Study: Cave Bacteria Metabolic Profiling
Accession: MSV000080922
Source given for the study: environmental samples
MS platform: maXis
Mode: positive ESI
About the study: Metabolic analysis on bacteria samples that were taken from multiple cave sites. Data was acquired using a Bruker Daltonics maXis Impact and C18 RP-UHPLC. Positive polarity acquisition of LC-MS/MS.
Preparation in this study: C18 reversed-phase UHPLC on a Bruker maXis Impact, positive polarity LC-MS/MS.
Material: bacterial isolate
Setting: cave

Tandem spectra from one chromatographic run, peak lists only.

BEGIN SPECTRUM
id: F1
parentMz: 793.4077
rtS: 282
mass/charge & height \\
211.1443 & 5 \\
229.1536 & 10 \\
230.1117 & 11 \\
244.1319 & 5 \\
314.1755 & 6 \\
326.2115 & 5 \\
344.1869 & 8 \\
360.2014 & 5 \\
382.1656 & 5 \\
442.2043 & 4 \\
495.2562 & 5 \\
580.3068 & 10 \\
593.2430 & 5 \\
636.7784 & 5 \\
680.3212 & 11 \\
681.3199 & 8 \\
695.7369 & 5 \\
793.4075 & 100 \\
END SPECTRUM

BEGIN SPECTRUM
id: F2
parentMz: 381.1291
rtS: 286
mass/charge & height \\
101.1039 & 15 \\
102.0937 & 12 \\
110.0722 & 22 \\
111.0710 & 13 \\
129.1006 & 17 \\
149.0298 & 15 \\
182.9998 & 13 \\
200.0399 & 12 \\
216.0641 & 12 \\
227.9303 & 12 \\
230.0450 & 13 \\
265.1188 & 15 \\
273.1184 & 12 \\
274.0575 & 13 \\
284.1657 & 12 \\
305.1174 & 13 \\
325.1300 & 14 \\
381.1300 & 100 \\
END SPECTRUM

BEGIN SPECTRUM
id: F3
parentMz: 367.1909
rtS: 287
mass/charge & height \\
110.0712 & 15 \\
111.0781 & 10 \\
129.1029 & 11 \\
130.0636 & 16 \\
136.0819 & 13 \\
144.0449 & 12 \\
144.0859 & 12 \\
159.1148 & 12 \\
160.0892 & 10 \\
179.0869 & 10 \\
207.0843 & 9 \\
221.0983 & 12 \\
222.1037 & 9 \\
224.0842 & 9 \\
229.0632 & 11 \\
251.1356 & 9 \\
285.1092 & 10 \\
367.1893 & 100 \\
END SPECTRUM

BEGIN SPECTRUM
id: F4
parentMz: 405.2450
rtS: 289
mass/charge & height \\
84.0779 & 6 \\
110.0690 & 10 \\
147.0760 & 7 \\
195.1453 & 16 \\
207.1071 & 7 \\
211.1252 & 6 \\
211.1775 & 11 \\
214.1194 & 100 \\
215.1226 & 12 \\
216.1411 & 6 \\
223.1421 & 9 \\
224.1381 & 7 \\
232.1274 & 6 \\
243.1480 & 12 \\
286.1091 & 6 \\
293.1844 & 8 \\
324.2009 & 11 \\
338.2018 & 6 \\
END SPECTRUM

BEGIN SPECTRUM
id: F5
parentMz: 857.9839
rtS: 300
mass/charge & height \\
184.1040 & 13 \\
235.1149 & 12 \\
244.1225 & 13 \\
244.1659 & 12 \\
245.1279 & 15 \\
342.1791 & 15 \\
361.1920 & 13 \\
368.7115 & 16 \\
370.1710 & 12 \\
376.2083 & 27 \\
467.8050 & 12 \\
473.2758 & 100 \\
474.2771 & 33 \\
496.3067 & 12 \\
505.2277 & 13 \\
620.3320 & 18 \\
639.3564 & 13 \\
839.4305 & 12 \\
END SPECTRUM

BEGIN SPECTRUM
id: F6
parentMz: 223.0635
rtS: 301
mass/charge & height \\
77.0378 & 12 \\
91.0546 & 12 \\
115.9466 & 12 \\
117.0656 & 17 \\
119.0471 & 15 \\
135.0439 & 21 \\
151.0227 & 15 \\
162.9692 & 15 \\
166.9621 & 13 \\
170.0351 & 17 \\
181.9687 & 14 \\
182.0786 & 12 \\
191.0007 & 63 \\
192.0051 & 14 \\
193.0025 & 13 \\
207.0311 & 42 \\
209.0103 & 100 \\
210.0097 & 38 \\
END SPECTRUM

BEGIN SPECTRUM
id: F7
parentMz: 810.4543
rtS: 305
mass/charge & height \\
86.1003 & 15 \\
120.0785 & 16 \\
129.1038 & 22 \\
230.1134 & 15 \\
238.1042 & 23 \\
245.1265 & 14 \\
337.1388 & 16 \\
338.1811 & 19 \\
342.1862 & 24 \\
360.1970 & 14 \\
376.2182 & 18 \\
377.2226 & 14 \\
435.2329 & 15 \\
453.3353 & 14 \\
473.0515 & 13 \\
473.2762 & 100 \\
474.2776 & 18 \\
738.3133 & 18 \\
END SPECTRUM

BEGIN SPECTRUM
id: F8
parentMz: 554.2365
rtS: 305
mass/charge & height \\
86.0984 & 9 \\
116.0879 & 9 \\
123.1240 & 9 \\
129.1006 & 11 \\
130.0632 & 10 \\
195.0563 & 16 \\
200.1118 & 8 \\
201.1277 & 11 \\
213.0709 & 17 \\
241.1190 & 13 \\
264.1122 & 100 \\
265.1168 & 19 \\
280.1402 & 25 \\
292.1053 & 57 \\
293.1108 & 23 \\
341.2095 & 12 \\
423.1708 & 9 \\
427.1916 & 9 \\
END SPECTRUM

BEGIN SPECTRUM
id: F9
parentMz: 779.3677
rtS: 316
mass/charge & height \\
86.0984 & 5 \\
129.1007 & 6 \\
183.1496 & 7 \\
198.1212 & 7 \\
199.0819 & 8 \\
216.1343 & 6 \\
226.1197 & 23 \\
229.1655 & 8 \\
230.1182 & 6 \\
280.1429 & 51 \\
281.1483 & 17 \\
308.1382 & 100 \\
309.1423 & 13 \\
454.2298 & 5 \\
472.2353 & 9 \\
622.0294 & 6 \\
636.7684 & 9 \\
689.3552 & 6 \\
END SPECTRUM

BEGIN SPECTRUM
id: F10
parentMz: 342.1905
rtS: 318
mass/charge & height \\
81.0701 & 22 \\
110.0715 & 42 \\
111.0739 & 22 \\
125.0749 & 24 \\
130.0658 & 59 \\
132.0821 & 20 \\
142.0658 & 21 \\
151.0860 & 24 \\
156.1066 & 20 \\
159.0908 & 100 \\
170.0610 & 34 \\
176.1137 & 24 \\
181.0885 & 20 \\
240.0763 & 24 \\
240.1293 & 20 \\
240.2304 & 30 \\
302.1047 & 29 \\
335.1429 & 24 \\
END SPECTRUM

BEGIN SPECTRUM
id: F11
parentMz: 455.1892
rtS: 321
mass/charge & height \\
84.0441 & 14 \\
110.0721 & 15 \\
129.1008 & 27 \\
130.0650 & 16 \\
156.0780 & 10 \\
160.0766 & 11 \\
166.0594 & 10 \\
167.0576 & 14 \\
169.0748 & 11 \\
176.1071 & 14 \\
185.0709 & 21 \\
212.0867 & 10 \\
213.0651 & 18 \\
280.1434 & 100 \\
281.1477 & 12 \\
296.1012 & 25 \\
314.6785 & 11 \\
455.1928 & 10 \\
END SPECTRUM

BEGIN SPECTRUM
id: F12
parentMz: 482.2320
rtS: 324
mass/charge & height \\
101.0739 & 6 \\
143.0729 & 6 \\
144.0799 & 100 \\
145.0850 & 20 \\
152.0614 & 4 \\
185.1398 & 5 \\
194.1907 & 6 \\
221.0945 & 15 \\
222.1003 & 4 \\
222.1241 & 5 \\
273.0088 & 3 \\
316.8756 & 5 \\
337.1386 & 4 \\
338.1507 & 7 \\
339.1592 & 26 \\
340.1602 & 9 \\
341.1744 & 4 \\
482.2320 & 7 \\
END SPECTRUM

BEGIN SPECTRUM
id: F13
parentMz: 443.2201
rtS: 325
mass/charge & height \\
95.0475 & 12 \\
105.0702 & 87 \\
106.0735 & 10 \\
110.0686 & 10 \\
130.0642 & 9 \\
133.0647 & 11 \\
152.8885 & 14 \\
181.0823 & 16 \\
193.0760 & 9 \\
195.0852 & 10 \\
196.1178 & 10 \\
204.1372 & 12 \\
221.1190 & 11 \\
270.1720 & 19 \\
285.0981 & 13 \\
286.1159 & 11 \\
288.1571 & 11 \\
443.2181 & 100 \\
END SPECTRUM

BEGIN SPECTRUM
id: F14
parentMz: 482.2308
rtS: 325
mass/charge & height \\
91.0499 & 3 \\
117.0699 & 4 \\
143.0730 & 11 \\
144.0803 & 100 \\
145.0839 & 13 \\
195.1558 & 3 \\
221.0983 & 7 \\
222.1053 & 4 \\
280.1347 & 4 \\
338.1486 & 10 \\
338.2531 & 3 \\
339.1610 & 29 \\
340.1603 & 4 \\
351.1459 & 5 \\
369.2308 & 3 \\
409.2186 & 3 \\
443.1765 & 3 \\
468.1781 & 3 \\
END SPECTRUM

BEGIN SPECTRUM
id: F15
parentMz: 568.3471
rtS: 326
mass/charge & height \\
86.0996 & 24 \\
130.0644 & 70 \\
135.1151 & 34 \\
141.1018 & 37 \\
170.0606 & 29 \\
187.0839 & 27 \\
224.1390 & 25 \\
252.1727 & 82 \\
253.1759 & 25 \\
266.1888 & 100 \\
267.1930 & 43 \\
268.2053 & 42 \\
278.1913 & 84 \\
279.1968 & 28 \\
302.1130 & 31 \\
319.1400 & 26 \\
408.2957 & 51 \\
438.2302 & 40 \\
END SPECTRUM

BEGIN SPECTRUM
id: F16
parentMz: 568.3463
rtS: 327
mass/charge & height \\
130.0648 & 21 \\
141.1025 & 33 \\
144.0795 & 36 \\
158.0954 & 20 \\
159.0909 & 18 \\
184.1105 & 28 \\
252.1743 & 64 \\
253.1798 & 19 \\
266.1897 & 100 \\
267.1919 & 18 \\
268.2039 & 33 \\
272.1721 & 19 \\
278.1886 & 49 \\
295.2145 & 19 \\
300.1658 & 18 \\
302.1126 & 16 \\
408.2981 & 48 \\
438.2376 & 21 \\
END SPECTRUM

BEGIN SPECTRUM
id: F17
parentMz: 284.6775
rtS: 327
mass/charge & height \\
130.0639 & 59 \\
132.0803 & 17 \\
141.1001 & 16 \\
144.0786 & 44 \\
154.0645 & 68 \\
156.0809 & 30 \\
159.0928 & 50 \\
167.0721 & 17 \\
168.0774 & 37 \\
169.0858 & 24 \\
170.0604 & 30 \\
171.0894 & 22 \\
182.0605 & 61 \\
183.1037 & 19 \\
184.1109 & 100 \\
196.1119 & 27 \\
199.0881 & 17 \\
210.1265 & 23 \\
END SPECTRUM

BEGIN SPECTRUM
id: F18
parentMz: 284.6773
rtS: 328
mass/charge & height \\
130.0642 & 33 \\
132.0805 & 27 \\
141.1033 & 28 \\
144.0806 & 60 \\
154.0649 & 100 \\
155.0702 & 31 \\
156.0842 & 27 \\
159.0914 & 58 \\
168.0796 & 32 \\
170.0602 & 41 \\
170.0907 & 32 \\
171.0908 & 49 \\
182.0604 & 58 \\
183.0641 & 29 \\
184.0737 & 25 \\
184.1113 & 92 \\
198.1277 & 38 \\
210.1268 & 34 \\
END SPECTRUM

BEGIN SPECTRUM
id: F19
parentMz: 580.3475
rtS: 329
mass/charge & height \\
130.0632 & 22 \\
144.0798 & 83 \\
155.1187 & 43 \\
156.0766 & 29 \\
168.0825 & 27 \\
171.0910 & 40 \\
194.0988 & 33 \\
199.0886 & 43 \\
210.1240 & 23 \\
266.1895 & 100 \\
267.1926 & 31 \\
278.1893 & 45 \\
280.2032 & 26 \\
284.1756 & 39 \\
307.2155 & 49 \\
331.1372 & 36 \\
420.2999 & 46 \\
467.2607 & 30 \\
END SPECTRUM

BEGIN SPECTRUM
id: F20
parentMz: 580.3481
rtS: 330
mass/charge & height \\
144.0798 & 100 \\
155.1163 & 27 \\
170.0868 & 22 \\
171.0908 & 57 \\
184.0792 & 28 \\
198.1270 & 21 \\
199.0874 & 59 \\
266.1904 & 82 \\
267.1927 & 34 \\
278.1906 & 63 \\
280.2043 & 44 \\
284.1734 & 56 \\
307.2167 & 53 \\
312.1694 & 31 \\
331.1361 & 20 \\
335.2102 & 25 \\
420.2977 & 26 \\
467.2617 & 21 \\
END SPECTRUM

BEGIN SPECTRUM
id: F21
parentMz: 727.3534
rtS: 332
mass/charge & height \\
183.1490 & 55 \\
184.1504 & 7 \\
211.1439 & 39 \\
212.1488 & 7 \\
229.1536 & 8 \\
230.1112 & 10 \\
230.1540 & 8 \\
307.0796 & 14 \\
326.2046 & 17 \\
327.2100 & 8 \\
328.2093 & 7 \\
374.1606 & 100 \\
375.1651 & 31 \\
402.1557 & 41 \\
403.1598 & 9 \\
499.2094 & 10 \\
549.3463 & 8 \\
622.0280 & 8 \\
END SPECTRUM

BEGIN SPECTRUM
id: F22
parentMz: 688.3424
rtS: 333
mass/charge & height \\
116.0718 & 13 \\
167.1085 & 7 \\
183.1491 & 93 \\
184.1532 & 13 \\
211.1433 & 75 \\
212.1436 & 15 \\
229.1500 & 19 \\
250.0610 & 6 \\
268.0699 & 39 \\
269.0764 & 8 \\
326.2053 & 28 \\
327.2095 & 10 \\
335.1488 & 100 \\
336.1523 & 27 \\
337.1521 & 9 \\
363.1433 & 54 \\
364.1463 & 14 \\
460.1989 & 10 \\
END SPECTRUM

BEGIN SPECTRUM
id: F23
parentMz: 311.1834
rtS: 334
mass/charge & height \\
98.9766 & 12 \\
109.0262 & 11 \\
109.0927 & 10 \\
113.9689 & 11 \\
125.0614 & 13 \\
129.1016 & 12 \\
135.0059 & 10 \\
135.1030 & 11 \\
137.0065 & 10 \\
139.0757 & 11 \\
163.0428 & 11 \\
197.1072 & 11 \\
198.8749 & 10 \\
209.1178 & 100 \\
210.1250 & 11 \\
220.0266 & 11 \\
237.1128 & 13 \\
250.0621 & 14 \\
END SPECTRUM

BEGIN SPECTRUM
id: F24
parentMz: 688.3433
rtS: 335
mass/charge & height \\
116.0700 & 21 \\
183.1496 & 52 \\
184.1543 & 7 \\
211.1438 & 66 \\
212.1467 & 12 \\
229.1572 & 14 \\
250.0585 & 11 \\
268.0706 & 33 \\
269.0738 & 6 \\
326.2065 & 25 \\
335.1503 & 100 \\
336.1530 & 23 \\
337.1550 & 6 \\
363.1433 & 60 \\
364.1492 & 8 \\
460.1929 & 10 \\
461.2069 & 6 \\
622.0350 & 8 \\
END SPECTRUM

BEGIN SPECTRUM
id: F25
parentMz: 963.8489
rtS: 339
mass/charge & height \\
196.1075 & 29 \\
207.0740 & 32 \\
208.1086 & 73 \\
222.0721 & 44 \\
224.1024 & 27 \\
250.1187 & 28 \\
256.1082 & 28 \\
297.1334 & 100 \\
325.1288 & 71 \\
393.1774 & 33 \\
447.1941 & 27 \\
516.1928 & 39 \\
538.1885 & 34 \\
544.2026 & 40 \\
566.1635 & 26 \\
739.2993 & 29 \\
740.3039 & 33 \\
767.2924 & 59 \\
END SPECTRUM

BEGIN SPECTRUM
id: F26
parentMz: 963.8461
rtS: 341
mass/charge & height \\
196.1083 & 25 \\
208.1082 & 59 \\
222.0704 & 52 \\
224.1016 & 35 \\
236.1028 & 28 \\
250.0662 & 33 \\
250.1177 & 22 \\
280.1045 & 30 \\
297.1336 & 100 \\
325.1266 & 47 \\
347.1197 & 26 \\
413.0809 & 47 \\
447.1982 & 25 \\
516.2009 & 36 \\
538.1802 & 33 \\
544.2005 & 29 \\
548.1631 & 27 \\
767.2896 & 23 \\
END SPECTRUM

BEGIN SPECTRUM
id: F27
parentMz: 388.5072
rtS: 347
mass/charge & height \\
117.0601 & 8 \\
130.0678 & 8 \\
136.9344 & 9 \\
141.0733 & 9 \\
147.1479 & 9 \\
175.0153 & 100 \\
176.0191 & 10 \\
177.0219 & 9 \\
201.8489 & 9 \\
231.0777 & 12 \\
232.0847 & 8 \\
239.0476 & 9 \\
275.0662 & 10 \\
304.8689 & 10 \\
309.1458 & 13 \\
326.0308 & 9 \\
331.1276 & 24 \\
360.2000 & 12 \\
END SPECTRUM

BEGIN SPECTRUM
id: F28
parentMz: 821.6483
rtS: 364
mass/charge & height \\
194.0914 & 76 \\
207.1163 & 31 \\
209.0920 & 27 \\
222.0705 & 75 \\
222.1227 & 84 \\
224.1375 & 78 \\
241.0964 & 42 \\
258.1211 & 25 \\
269.1216 & 29 \\
297.1216 & 38 \\
307.0854 & 37 \\
340.1272 & 24 \\
358.1382 & 100 \\
359.1424 & 37 \\
386.1312 & 29 \\
492.2238 & 24 \\
591.2513 & 31 \\
609.2661 & 47 \\
END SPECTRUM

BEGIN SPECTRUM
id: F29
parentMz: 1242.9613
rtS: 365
mass/charge & height \\
194.0933 & 41 \\
222.0820 & 20 \\
224.1381 & 29 \\
241.1010 & 19 \\
250.1231 & 26 \\
297.1176 & 46 \\
358.1373 & 49 \\
359.1482 & 13 \\
386.1314 & 31 \\
546.2227 & 19 \\
592.2632 & 14 \\
609.2635 & 100 \\
610.2676 & 57 \\
637.2577 & 35 \\
638.2694 & 28 \\
659.2416 & 15 \\
753.3286 & 15 \\
852.3120 & 20 \\
END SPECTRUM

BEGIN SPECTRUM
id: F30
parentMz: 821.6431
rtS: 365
mass/charge & height \\
194.0915 & 86 \\
208.1089 & 67 \\
209.0952 & 41 \\
222.0826 & 74 \\
222.1238 & 95 \\
223.0669 & 35 \\
241.0969 & 54 \\
250.1158 & 54 \\
269.1223 & 32 \\
279.1101 & 30 \\
297.1183 & 37 \\
340.1247 & 50 \\
358.1379 & 100 \\
415.1260 & 31 \\
492.2230 & 44 \\
528.2022 & 48 \\
591.2564 & 38 \\
609.2684 & 79 \\
END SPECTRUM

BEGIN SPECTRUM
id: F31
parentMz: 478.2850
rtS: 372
mass/charge & height \\
84.0852 & 14 \\
95.0921 & 15 \\
118.0776 & 13 \\
130.0658 & 31 \\
144.0778 & 13 \\
172.0745 & 11 \\
182.0979 & 9 \\
183.0899 & 40 \\
196.1134 & 9 \\
211.0875 & 100 \\
211.1472 & 10 \\
212.0913 & 29 \\
224.1562 & 14 \\
267.1923 & 12 \\
287.1257 & 9 \\
306.1026 & 12 \\
313.1327 & 9 \\
351.0057 & 9 \\
END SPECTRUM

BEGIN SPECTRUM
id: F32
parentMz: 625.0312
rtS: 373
mass/charge & height \\
289.9414 & 2 \\
331.9519 & 2 \\
351.9579 & 2 \\
393.9705 & 3 \\
413.9762 & 3 \\
415.9726 & 3 \\
455.9871 & 4 \\
475.9928 & 3 \\
477.9878 & 6 \\
540.0052 & 14 \\
541.0085 & 4 \\
558.0145 & 5 \\
622.0289 & 100 \\
623.0309 & 40 \\
END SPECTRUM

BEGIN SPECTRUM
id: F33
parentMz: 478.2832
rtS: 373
mass/charge & height \\
130.0648 & 6 \\
144.0811 & 16 \\
163.0251 & 6 \\
169.0724 & 9 \\
171.1083 & 6 \\
183.0882 & 18 \\
184.0860 & 6 \\
185.0952 & 6 \\
211.0855 & 100 \\
211.1287 & 7 \\
212.0916 & 13 \\
216.9915 & 6 \\
222.1548 & 6 \\
254.1900 & 9 \\
266.1888 & 15 \\
267.1921 & 14 \\
268.1991 & 6 \\
308.1486 & 6 \\
END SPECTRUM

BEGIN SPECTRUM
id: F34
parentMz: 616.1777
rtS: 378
mass/charge & height \\
133.9802 & 14 \\
164.0444 & 12 \\
244.0946 & 11 \\
247.0601 & 13 \\
284.0487 & 11 \\
286.8933 & 11 \\
335.2257 & 12 \\
337.8074 & 12 \\
360.9854 & 11 \\
401.6693 & 11 \\
413.9724 & 12 \\
415.9705 & 11 \\
539.9975 & 12 \\
557.1600 & 29 \\
558.1691 & 13 \\
566.8905 & 11 \\
614.1707 & 22 \\
616.1747 & 100 \\
END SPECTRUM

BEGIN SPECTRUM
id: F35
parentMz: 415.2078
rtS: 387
mass/charge & height \\
80.9489 & 12 \\
83.0494 & 10 \\
93.0427 & 11 \\
93.0830 & 10 \\
105.0817 & 13 \\
107.0883 & 14 \\
113.0603 & 16 \\
116.0044 & 10 \\
123.1175 & 13 \\
132.9880 & 11 \\
133.0653 & 100 \\
134.0693 & 11 \\
164.9264 & 11 \\
187.1126 & 10 \\
196.9751 & 10 \\
261.1493 & 10 \\
299.2208 & 10 \\
331.2071 & 14 \\
END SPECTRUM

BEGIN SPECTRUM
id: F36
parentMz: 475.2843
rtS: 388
mass/charge & height \\
81.0677 & 10 \\
95.0889 & 13 \\
147.1094 & 11 \\
155.1235 & 10 \\
158.0959 & 12 \\
158.9720 & 9 \\
170.0949 & 16 \\
175.0744 & 9 \\
179.0551 & 9 \\
182.0962 & 16 \\
184.1134 & 11 \\
222.1004 & 77 \\
223.1070 & 18 \\
252.1730 & 44 \\
339.1603 & 100 \\
340.1628 & 16 \\
351.1591 & 66 \\
352.1651 & 33 \\
END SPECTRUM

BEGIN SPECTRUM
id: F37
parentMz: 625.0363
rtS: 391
mass/charge & height \\
289.9424 & 3 \\
331.9528 & 3 \\
393.9690 & 5 \\
413.9766 & 3 \\
415.9673 & 3 \\
455.9877 & 3 \\
475.9912 & 4 \\
477.9871 & 7 \\
540.0048 & 15 \\
541.0067 & 4 \\
558.0137 & 5 \\
622.0278 & 100 \\
623.0303 & 37 \\
END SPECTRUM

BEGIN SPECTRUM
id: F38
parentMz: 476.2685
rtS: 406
mass/charge & height \\
95.0863 & 18 \\
119.0754 & 18 \\
161.1297 & 15 \\
204.9731 & 14 \\
207.2132 & 15 \\
223.0834 & 56 \\
254.0353 & 14 \\
303.1847 & 23 \\
338.1193 & 18 \\
340.1409 & 100 \\
340.8428 & 14 \\
341.1448 & 25 \\
352.1414 & 44 \\
353.1437 & 19 \\
389.1635 & 18 \\
408.2012 & 21 \\
409.2299 & 14 \\
476.2723 & 50 \\
END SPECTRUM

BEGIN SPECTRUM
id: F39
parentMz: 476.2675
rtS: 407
mass/charge & height \\
81.0670 & 15 \\
93.0696 & 15 \\
160.0717 & 18 \\
223.0838 & 79 \\
223.1485 & 15 \\
224.0897 & 45 \\
225.0986 & 23 \\
226.8845 & 18 \\
241.0885 & 18 \\
267.1097 & 19 \\
309.1671 & 16 \\
321.1539 & 15 \\
339.1412 & 17 \\
340.1420 & 100 \\
341.1517 & 44 \\
352.1430 & 42 \\
362.1836 & 15 \\
476.2684 & 41 \\
END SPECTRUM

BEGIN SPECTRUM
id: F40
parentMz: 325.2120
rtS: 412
mass/charge & height \\
86.0967 & 12 \\
93.0716 & 13 \\
103.0803 & 10 \\
107.0717 & 10 \\
121.0962 & 11 \\
145.0243 & 10 \\
155.0394 & 9 \\
155.0666 & 10 \\
178.0645 & 10 \\
181.1279 & 10 \\
187.1481 & 11 \\
191.9481 & 11 \\
203.0766 & 9 \\
217.8797 & 9 \\
253.1870 & 10 \\
282.1090 & 10 \\
285.2796 & 17 \\
325.2131 & 100 \\
END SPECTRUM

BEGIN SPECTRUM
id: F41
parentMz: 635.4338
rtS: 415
mass/charge & height \\
144.0612 & 5 \\
225.0320 & 6 \\
259.0050 & 5 \\
281.2050 & 5 \\
327.1196 & 5 \\
335.8958 & 5 \\
339.1880 & 5 \\
343.2234 & 6 \\
344.2422 & 6 \\
349.1759 & 5 \\
365.1286 & 20 \\
365.2069 & 5 \\
369.1738 & 7 \\
410.8603 & 5 \\
421.2639 & 5 \\
486.1943 & 5 \\
631.6881 & 6 \\
635.4331 & 100 \\
END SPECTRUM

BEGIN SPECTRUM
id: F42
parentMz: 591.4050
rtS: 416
mass/charge & height \\
158.9696 & 4 \\
164.9302 & 7 \\
167.0881 & 5 \\
169.0078 & 4 \\
190.0965 & 4 \\
191.1503 & 4 \\
246.0707 & 4 \\
262.0304 & 4 \\
273.1503 & 5 \\
294.2084 & 4 \\
300.0365 & 5 \\
306.1478 & 4 \\
323.1760 & 4 \\
325.2125 & 5 \\
365.1386 & 7 \\
366.1313 & 4 \\
466.1430 & 4 \\
591.4073 & 100 \\
END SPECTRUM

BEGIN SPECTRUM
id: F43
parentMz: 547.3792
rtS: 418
mass/charge & height \\
131.0901 & 3 \\
177.9850 & 3 \\
200.2088 & 3 \\
233.1236 & 3 \\
244.9495 & 3 \\
269.1864 & 3 \\
291.1954 & 2 \\
315.0315 & 3 \\
337.0952 & 3 \\
341.1587 & 3 \\
355.2216 & 4 \\
370.2058 & 3 \\
391.1701 & 3 \\
470.1946 & 3 \\
479.2940 & 3 \\
506.1982 & 2 \\
525.2832 & 3 \\
547.3805 & 100 \\
END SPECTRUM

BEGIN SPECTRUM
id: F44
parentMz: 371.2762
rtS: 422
mass/charge & height \\
114.9323 & 4 \\
177.0580 & 4 \\
203.1832 & 3 \\
207.1389 & 4 \\
207.1760 & 4 \\
215.0488 & 4 \\
245.2226 & 6 \\
253.0827 & 3 \\
257.0923 & 3 \\
287.2099 & 3 \\
293.1592 & 4 \\
293.2046 & 4 \\
304.8588 & 4 \\
305.0324 & 4 \\
311.9344 & 4 \\
328.2317 & 10 \\
355.9537 & 6 \\
371.2757 & 100 \\
END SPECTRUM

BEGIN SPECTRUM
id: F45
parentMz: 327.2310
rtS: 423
mass/charge & height \\
76.9349 & 6 \\
91.0537 & 8 \\
109.0969 & 6 \\
116.8668 & 6 \\
117.0774 & 8 \\
121.0137 & 6 \\
123.0801 & 6 \\
124.0899 & 7 \\
141.0093 & 6 \\
150.0557 & 6 \\
175.0219 & 7 \\
185.0655 & 6 \\
201.1352 & 6 \\
215.1712 & 6 \\
280.1393 & 6 \\
285.2844 & 6 \\
325.2103 & 13 \\
327.2285 & 100 \\
END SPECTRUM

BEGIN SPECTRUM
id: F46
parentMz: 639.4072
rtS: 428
mass/charge & height \\
184.1042 & 2 \\
232.1030 & 2 \\
244.0823 & 2 \\
261.0500 & 2 \\
270.0645 & 3 \\
301.1397 & 7 \\
327.2336 & 4 \\
328.1919 & 2 \\
359.2172 & 4 \\
361.2255 & 4 \\
381.1317 & 4 \\
425.9689 & 2 \\
464.9466 & 3 \\
482.2359 & 3 \\
520.4199 & 2 \\
531.6943 & 2 \\
554.6666 & 2 \\
639.4072 & 100 \\
END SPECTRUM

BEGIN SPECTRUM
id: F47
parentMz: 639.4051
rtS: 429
mass/charge & height \\
126.0595 & 5 \\
142.9444 & 5 \\
149.0300 & 6 \\
180.0780 & 5 \\
246.1954 & 5 \\
301.1313 & 12 \\
302.1453 & 6 \\
321.2358 & 5 \\
327.0836 & 5 \\
327.2268 & 5 \\
329.2405 & 5 \\
351.2106 & 5 \\
361.2801 & 5 \\
365.1917 & 5 \\
441.2331 & 5 \\
454.7294 & 5 \\
553.2955 & 6 \\
639.4044 & 100 \\
END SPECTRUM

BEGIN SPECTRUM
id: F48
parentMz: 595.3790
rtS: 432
mass/charge & height \\
77.0466 & 6 \\
143.0775 & 6 \\
157.1030 & 6 \\
160.9961 & 7 \\
248.2081 & 8 \\
293.2050 & 7 \\
306.0088 & 8 \\
317.2086 & 7 \\
319.2112 & 6 \\
323.2612 & 7 \\
327.2263 & 9 \\
327.2706 & 6 \\
361.9870 & 6 \\
385.1801 & 17 \\
391.1229 & 6 \\
396.0958 & 6 \\
472.6762 & 6 \\
595.3792 & 100 \\
END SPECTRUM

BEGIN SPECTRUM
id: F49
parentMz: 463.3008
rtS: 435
mass/charge & height \\
143.0608 & 4 \\
189.1274 & 4 \\
199.0910 & 4 \\
217.9999 & 5 \\
219.1842 & 4 \\
224.7785 & 5 \\
251.1352 & 5 \\
282.0221 & 5 \\
323.2609 & 5 \\
324.2747 & 4 \\
333.2342 & 5 \\
336.1471 & 5 \\
337.1599 & 8 \\
343.2212 & 4 \\
345.2387 & 10 \\
451.7922 & 4 \\
461.2675 & 5 \\
463.3010 & 100 \\
END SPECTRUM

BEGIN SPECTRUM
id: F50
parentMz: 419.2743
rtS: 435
mass/charge & height \\
84.0834 & 7 \\
107.0737 & 6 \\
112.0481 & 9 \\
114.0538 & 7 \\
138.0205 & 6 \\
151.0483 & 7 \\
182.0814 & 6 \\
184.8870 & 11 \\
210.0757 & 7 \\
217.0852 & 5 \\
231.0925 & 6 \\
240.1079 & 8 \\
293.1368 & 8 \\
301.1474 & 8 \\
303.1258 & 6 \\
304.0159 & 6 \\
375.2173 & 7 \\
419.2756 & 100 \\
END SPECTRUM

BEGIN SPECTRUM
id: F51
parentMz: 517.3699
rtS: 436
mass/charge & height \\
136.0775 & 8 \\
213.1640 & 6 \\
227.1180 & 6 \\
240.0987 & 6 \\
247.2007 & 7 \\
280.9916 & 6 \\
284.1381 & 6 \\
293.2190 & 11 \\
327.2237 & 6 \\
347.1618 & 7 \\
348.1884 & 6 \\
371.1815 & 6 \\
379.0892 & 5 \\
399.2071 & 6 \\
431.1493 & 6 \\
440.7613 & 6 \\
454.6996 & 6 \\
517.3704 & 100 \\
END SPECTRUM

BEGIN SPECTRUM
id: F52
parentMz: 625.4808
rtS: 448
mass/charge & height \\
125.9914 & 2 \\
289.9432 & 3 \\
327.2283 & 7 \\
331.9526 & 3 \\
351.9575 & 2 \\
393.9699 & 3 \\
413.9746 & 3 \\
415.9729 & 3 \\
455.9808 & 3 \\
475.9934 & 4 \\
477.9867 & 8 \\
478.9912 & 2 \\
540.0051 & 14 \\
541.0070 & 5 \\
558.0176 & 6 \\
559.0213 & 3 \\
622.0282 & 100 \\
623.0313 & 51 \\
END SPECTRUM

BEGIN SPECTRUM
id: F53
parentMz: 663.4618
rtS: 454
mass/charge & height \\
116.0731 & 4 \\
133.0868 & 5 \\
168.0531 & 4 \\
177.0369 & 5 \\
193.2006 & 4 \\
227.1393 & 4 \\
251.0788 & 5 \\
290.2499 & 5 \\
327.2286 & 12 \\
328.2341 & 7 \\
330.0202 & 4 \\
343.2225 & 5 \\
356.2090 & 4 \\
361.2736 & 4 \\
440.7868 & 4 \\
465.1353 & 4 \\
622.0273 & 12 \\
663.4645 & 100 \\
END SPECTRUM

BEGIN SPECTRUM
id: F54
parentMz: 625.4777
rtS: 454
mass/charge & height \\
125.9910 & 2 \\
289.9430 & 2 \\
321.2421 & 2 \\
327.2280 & 11 \\
331.9551 & 3 \\
393.9694 & 5 \\
413.9783 & 3 \\
455.9870 & 6 \\
475.9915 & 4 \\
477.9894 & 6 \\
478.9911 & 4 \\
540.0056 & 15 \\
541.0087 & 4 \\
558.0198 & 7 \\
559.0212 & 3 \\
622.0278 & 100 \\
623.0306 & 54 \\
END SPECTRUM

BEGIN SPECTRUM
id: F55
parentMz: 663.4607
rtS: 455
mass/charge & height \\
95.0825 & 7 \\
209.1294 & 6 \\
211.9586 & 6 \\
230.1148 & 7 \\
247.1666 & 6 \\
249.1267 & 6 \\
251.1702 & 6 \\
285.0583 & 7 \\
287.2270 & 6 \\
315.9426 & 6 \\
327.2262 & 8 \\
328.2332 & 6 \\
341.2176 & 6 \\
359.2506 & 7 \\
487.1813 & 6 \\
563.4934 & 7 \\
622.0240 & 16 \\
663.4632 & 100 \\
END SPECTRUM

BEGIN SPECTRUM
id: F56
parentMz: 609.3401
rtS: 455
mass/charge & height \\
211.0422 & 7 \\
233.1157 & 7 \\
283.2823 & 7 \\
285.2697 & 8 \\
286.1500 & 7 \\
297.1447 & 8 \\
299.1663 & 7 \\
327.2281 & 48 \\
328.2316 & 26 \\
351.2481 & 7 \\
422.8119 & 10 \\
423.3434 & 7 \\
426.1209 & 7 \\
436.5321 & 8 \\
467.1482 & 7 \\
566.7964 & 7 \\
607.4067 & 13 \\
609.3368 & 100 \\
END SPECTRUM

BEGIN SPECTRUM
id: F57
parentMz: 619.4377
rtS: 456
mass/charge & height \\
269.9362 & 7 \\
289.9422 & 9 \\
291.9397 & 7 \\
311.9489 & 10 \\
327.2310 & 9 \\
331.9549 & 16 \\
351.9579 & 10 \\
353.9541 & 7 \\
393.9706 & 23 \\
413.9743 & 12 \\
415.9707 & 17 \\
455.9873 & 20 \\
475.9926 & 22 \\
477.9889 & 40 \\
540.0057 & 100 \\
541.0118 & 9 \\
558.0154 & 32 \\
619.4367 & 18 \\
END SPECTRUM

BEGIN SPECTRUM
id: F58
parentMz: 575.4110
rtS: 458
mass/charge & height \\
163.0481 & 7 \\
177.1586 & 5 \\
221.1370 & 5 \\
233.1293 & 5 \\
239.1328 & 4 \\
249.1800 & 4 \\
270.2018 & 5 \\
325.2099 & 5 \\
327.2312 & 11 \\
343.2191 & 5 \\
355.1730 & 5 \\
365.1329 & 4 \\
402.9734 & 5 \\
494.4252 & 5 \\
537.1720 & 5 \\
554.3251 & 5 \\
572.0326 & 7 \\
575.4128 & 100 \\
END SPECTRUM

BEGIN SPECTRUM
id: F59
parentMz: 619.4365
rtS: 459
mass/charge & height \\
269.9389 & 5 \\
289.9426 & 6 \\
291.9412 & 9 \\
331.9545 & 11 \\
333.9468 & 5 \\
351.9607 & 9 \\
353.9534 & 8 \\
393.9712 & 20 \\
413.9759 & 17 \\
415.9712 & 15 \\
455.9865 & 17 \\
457.9873 & 9 \\
475.9923 & 21 \\
477.9879 & 41 \\
540.0052 & 100 \\
541.0092 & 9 \\
558.0159 & 39 \\
559.0190 & 5 \\
END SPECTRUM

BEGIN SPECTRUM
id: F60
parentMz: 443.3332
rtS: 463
mass/charge & height \\
105.0717 & 3 \\
114.8535 & 4 \\
123.1221 & 5 \\
133.1625 & 4 \\
153.9919 & 3 \\
184.8899 & 4 \\
187.1482 & 4 \\
191.1024 & 4 \\
205.1583 & 5 \\
286.8430 & 5 \\
307.1505 & 3 \\
315.0893 & 4 \\
325.2745 & 4 \\
343.2117 & 4 \\
350.2206 & 4 \\
371.2010 & 4 \\
422.8282 & 3 \\
443.3327 & 100 \\
END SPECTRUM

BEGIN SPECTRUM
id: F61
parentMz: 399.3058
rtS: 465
mass/charge & height \\
104.0655 & 10 \\
115.9628 & 9 \\
116.9850 & 10 \\
117.9597 & 11 \\
119.9817 & 11 \\
149.9852 & 9 \\
173.0788 & 11 \\
173.9874 & 9 \\
206.1074 & 9 \\
233.1216 & 9 \\
244.9433 & 11 \\
246.2329 & 9 \\
283.2721 & 10 \\
310.8436 & 12 \\
341.2117 & 10 \\
382.9655 & 11 \\
387.2447 & 10 \\
399.3079 & 100 \\
END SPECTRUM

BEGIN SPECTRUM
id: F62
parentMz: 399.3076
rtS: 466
mass/charge & height \\
55.9743 & 7 \\
104.0594 & 7 \\
113.9605 & 9 \\
115.9631 & 14 \\
126.9579 & 7 \\
150.0899 & 9 \\
170.0353 & 10 \\
216.0761 & 7 \\
223.1099 & 10 \\
253.1555 & 8 \\
280.1061 & 8 \\
284.2566 & 7 \\
316.9431 & 8 \\
322.1129 & 8 \\
336.3223 & 7 \\
353.2065 & 8 \\
397.2658 & 8 \\
399.3069 & 100 \\
END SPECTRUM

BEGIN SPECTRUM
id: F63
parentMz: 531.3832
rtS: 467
mass/charge & height \\
90.9779 & 13 \\
149.1368 & 11 \\
173.0239 & 11 \\
184.8925 & 11 \\
184.9169 & 11 \\
195.0921 & 11 \\
210.0845 & 11 \\
247.2029 & 18 \\
266.8954 & 11 \\
278.0274 & 11 \\
283.0848 & 11 \\
286.8766 & 11 \\
287.0843 & 18 \\
338.1035 & 12 \\
376.1769 & 11 \\
490.8734 & 13 \\
507.7825 & 12 \\
531.3862 & 100 \\
END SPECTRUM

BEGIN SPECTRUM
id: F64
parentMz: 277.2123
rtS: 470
mass/charge & height \\
91.0576 & 9 \\
109.0679 & 11 \\
121.0258 & 8 \\
121.1100 & 8 \\
130.0680 & 9 \\
147.0443 & 10 \\
149.0216 & 100 \\
150.0305 & 10 \\
157.0987 & 10 \\
161.1349 & 9 \\
163.1445 & 10 \\
173.1311 & 9 \\
177.1597 & 10 \\
187.1536 & 11 \\
195.1144 & 9 \\
199.1416 & 9 \\
233.1611 & 10 \\
261.2203 & 9 \\
END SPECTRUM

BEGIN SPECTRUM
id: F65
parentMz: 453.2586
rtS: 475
mass/charge & height \\
174.9116 & 11 \\
181.0236 & 14 \\
183.9019 & 12 \\
184.8817 & 9 \\
185.8858 & 11 \\
186.9633 & 9 \\
187.1427 & 10 \\
190.1184 & 10 \\
215.0576 & 9 \\
224.9397 & 11 \\
256.8757 & 11 \\
259.1298 & 9 \\
274.0973 & 10 \\
307.2723 & 10 \\
341.0192 & 9 \\
368.1892 & 10 \\
405.0349 & 13 \\
453.2601 & 100 \\
END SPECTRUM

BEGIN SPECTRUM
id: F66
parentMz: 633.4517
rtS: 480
mass/charge & height \\
154.1324 & 6 \\
169.0362 & 7 \\
243.1236 & 7 \\
284.8096 & 9 \\
291.2326 & 6 \\
302.1370 & 7 \\
305.2423 & 10 \\
322.2555 & 8 \\
325.2097 & 7 \\
327.2205 & 13 \\
328.2339 & 12 \\
349.1647 & 7 \\
351.2487 & 8 \\
378.2731 & 7 \\
379.2286 & 8 \\
386.7597 & 7 \\
410.1956 & 9 \\
633.4503 & 100 \\
END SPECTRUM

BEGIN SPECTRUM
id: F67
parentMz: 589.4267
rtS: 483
mass/charge & height \\
95.0863 & 13 \\
151.0118 & 11 \\
162.9060 & 10 \\
164.9266 & 11 \\
180.9113 & 9 \\
245.0771 & 9 \\
249.9870 & 10 \\
301.1350 & 13 \\
302.1406 & 13 \\
303.2399 & 11 \\
321.2374 & 13 \\
340.9899 & 10 \\
351.2524 & 14 \\
353.0758 & 10 \\
393.9704 & 10 \\
514.2487 & 9 \\
538.2966 & 9 \\
589.4305 & 100 \\
END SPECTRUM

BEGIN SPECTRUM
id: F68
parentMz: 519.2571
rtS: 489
mass/charge & height \\
119.0798 & 9 \\
158.9647 & 9 \\
169.0621 & 9 \\
174.0373 & 12 \\
207.1161 & 9 \\
211.1432 & 8 \\
236.1635 & 8 \\
252.0547 & 8 \\
254.7139 & 8 \\
307.1114 & 19 \\
329.2298 & 8 \\
343.2160 & 10 \\
347.8253 & 8 \\
352.2620 & 8 \\
363.1706 & 13 \\
420.2339 & 16 \\
517.3504 & 9 \\
519.2593 & 100 \\
END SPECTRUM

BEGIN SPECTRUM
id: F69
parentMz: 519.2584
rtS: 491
mass/charge & height \\
117.0689 & 14 \\
135.0893 & 14 \\
188.1421 & 22 \\
223.1486 & 12 \\
229.1840 & 12 \\
236.1207 & 16 \\
249.1173 & 13 \\
251.0437 & 15 \\
262.2269 & 12 \\
293.0709 & 15 \\
294.2165 & 14 \\
307.0977 & 13 \\
309.1149 & 17 \\
349.0350 & 12 \\
352.2360 & 13 \\
363.1732 & 16 \\
448.3012 & 16 \\
519.2581 & 100 \\
END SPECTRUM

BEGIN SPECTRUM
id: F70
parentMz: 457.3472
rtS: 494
mass/charge & height \\
102.0677 & 9 \\
107.9705 & 10 \\
160.9079 & 11 \\
181.0772 & 12 \\
192.0942 & 12 \\
198.9960 & 9 \\
215.1364 & 11 \\
219.1051 & 9 \\
237.0563 & 9 \\
266.8468 & 9 \\
268.8214 & 9 \\
298.0979 & 9 \\
314.2243 & 11 \\
319.2512 & 9 \\
349.3062 & 11 \\
358.8211 & 10 \\
419.1006 & 9 \\
457.3448 & 100 \\
END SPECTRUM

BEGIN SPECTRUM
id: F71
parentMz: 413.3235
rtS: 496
mass/charge & height \\
119.0803 & 8 \\
120.9570 & 9 \\
123.1177 & 11 \\
133.0960 & 7 \\
136.0614 & 7 \\
147.0566 & 8 \\
153.1052 & 10 \\
170.1546 & 8 \\
192.9852 & 7 \\
207.1333 & 9 \\
211.1399 & 10 \\
249.1769 & 8 \\
251.2427 & 8 \\
329.1975 & 8 \\
365.2470 & 7 \\
369.1741 & 8 \\
371.1551 & 8 \\
413.3239 & 100 \\
END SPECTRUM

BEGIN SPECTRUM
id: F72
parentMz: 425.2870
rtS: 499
mass/charge & height \\
102.0557 & 11 \\
118.0949 & 11 \\
146.9818 & 9 \\
147.0469 & 10 \\
149.0228 & 9 \\
162.9162 & 8 \\
164.9292 & 7 \\
174.9905 & 9 \\
177.1613 & 8 \\
217.1411 & 9 \\
292.0645 & 8 \\
292.2752 & 9 \\
301.1395 & 14 \\
347.0622 & 8 \\
361.9986 & 8 \\
366.9775 & 8 \\
423.2943 & 8 \\
425.2874 & 100 \\
END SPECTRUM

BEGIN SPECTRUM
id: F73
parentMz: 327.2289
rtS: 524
mass/charge & height \\
95.0820 & 11 \\
97.1011 & 11 \\
98.1046 & 10 \\
120.0840 & 10 \\
124.0900 & 10 \\
157.1030 & 10 \\
173.1128 & 15 \\
182.1030 & 11 \\
183.1722 & 9 \\
187.1618 & 11 \\
203.8564 & 11 \\
205.1981 & 11 \\
234.9096 & 12 \\
245.8837 & 11 \\
249.2552 & 11 \\
285.2856 & 11 \\
325.2959 & 10 \\
327.2280 & 100 \\
END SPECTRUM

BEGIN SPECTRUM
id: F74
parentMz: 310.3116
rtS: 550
mass/charge & height \\
95.0515 & 8 \\
105.0717 & 10 \\
116.1096 & 13 \\
135.1217 & 8 \\
142.1163 & 10 \\
144.1424 & 7 \\
146.9168 & 9 \\
151.0070 & 9 \\
154.1251 & 9 \\
181.1320 & 7 \\
184.8683 & 8 \\
186.1028 & 7 \\
212.1989 & 8 \\
227.2202 & 7 \\
228.2431 & 9 \\
256.2646 & 11 \\
270.1528 & 7 \\
310.3099 & 100 \\
END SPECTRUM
